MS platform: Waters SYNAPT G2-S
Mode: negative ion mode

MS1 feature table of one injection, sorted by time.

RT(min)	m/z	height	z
2.39	325.0953	5.7e2	-
2.39	394.8932	3.0e2	-
2.39	683.3448	2.5e2	-
2.39	509.2897	1.8e2	-
2.39	726.3880	1.7e2	-
2.39	802.5632	1.4e2	-
2.45	187.0983	4.7e2	-
2.45	753.3842	4.2e2	-
2.45	480.3111	3.5e2	-
2.45	724.3747	3.2e2	-
2.45	701.3534	3.0e2	-
2.45	702.3587	2.5e2	-
2.51	582.8822	2.7e2	-
2.51	328.9050	2.4e2	-
2.51	227.8859	2.2e2	-
2.51	726.3986	1.9e2	-
2.51	307.8552	1.8e2	-
2.51	664.3462	1.4e2	-
2.51	236.9287	1.2e2	-
2.58	237.0803	5.8e2	-
2.58	843.4167	2.1e2	-
2.58	741.3853	1.8e2	-
2.58	171.9464	1.4e2	-
2.64	821.4134	3.2e2	-
2.64	118.9274	2.6e2	-
2.64	196.9207	1.7e2	-
2.64	794.4086	1.4e2	-
2.72	150.0560	4.0e2	-
2.72	240.9015	3.0e2	-
2.72	225.0764	2.6e2	-
2.72	186.9386	2.3e2	-
2.72	199.0971	1.9e2	-
2.72	834.5301	1.6e2	-
2.72	251.0950	1.4e2	-
2.78	375.1218	3.6e2	-
2.78	164.0356	3.6e2	-
2.78	715.3693	2.5e2	-
2.86	497.8193	2.0e2	-
2.86	529.7898	1.9e2	-
2.86	751.3706	1.8e2	-
